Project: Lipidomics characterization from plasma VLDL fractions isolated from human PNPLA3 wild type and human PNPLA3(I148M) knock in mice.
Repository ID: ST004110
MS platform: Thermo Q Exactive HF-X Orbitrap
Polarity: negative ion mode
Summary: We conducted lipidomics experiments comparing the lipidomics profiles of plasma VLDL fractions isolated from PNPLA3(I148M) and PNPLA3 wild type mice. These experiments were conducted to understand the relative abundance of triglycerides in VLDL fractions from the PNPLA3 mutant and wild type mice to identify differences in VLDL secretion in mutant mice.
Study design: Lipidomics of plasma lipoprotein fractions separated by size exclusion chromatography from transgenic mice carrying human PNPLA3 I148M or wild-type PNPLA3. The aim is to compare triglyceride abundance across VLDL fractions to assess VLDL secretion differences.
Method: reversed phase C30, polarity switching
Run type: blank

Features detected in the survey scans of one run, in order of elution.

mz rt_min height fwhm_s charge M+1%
411.3849 13.74 1.3e5 66 - -
1467.9728 13.75 9.8e4 19 - -
1966.9302 13.77 9.9e4 12 - -
248.7303 13.78 2.7e5 21 - -
353.9546 13.78 8.7e4 19 - -
507.2076 13.80 8.7e4 48 - -
1869.9258 13.80 8.5e4 11 - -
342.0533 13.80 8.4e4 12 - -
825.6347 13.81 1.5e5 18 - -
640.8104 13.81 9.8e4 68 - -
610.8426 13.81 8.4e4 10 - -
702.5087 13.83 1.5e5 15 - -
230.0416 13.83 8.5e4 27 - -
582.8818 13.83 8.3e4 26 - -
249.9639 13.84 1.9e5 22 - -
793.6300 13.84 1.2e5 11 - -
498.4620 13.84 1.0e5 17 - -
248.9448 13.86 2.8e5 6 - -
652.8285 13.86 1.4e5 29 - -
224.9987 13.86 8.3e4 10 - -
500.9065 13.87 9.4e4 62 - -
249.0093 13.89 1.5e5 6 - -
743.5953 13.89 8.8e4 24 - -
224.8521 13.92 1.8e5 32 - -
249.2130 13.92 1.8e5 31 - -
399.9602 13.92 8.8e4 7 - -
350.8676 13.93 1.5e5 25 - -
562.8745 13.93 1.1e5 11 - -
658.8200 13.97 9.3e4 23 - -
355.0873 13.97 8.7e4 12 - -
248.9494 13.99 2.4e5 5 - -
1634.9459 14.00 1.4e5 8 - -
247.7954 14.00 1.1e5 28 - -
239.1294 14.00 9.7e4 23 - -
299.9190 14.02 2.5e5 3 - -
1305.9530 14.02 1.7e5 8 - -
222.8783 14.02 1.7e5 8 - -
303.9144 14.02 1.6e5 11 - -
1933.9242 14.02 1.6e5 60 - -
232.9319 14.02 1.5e5 11 - -
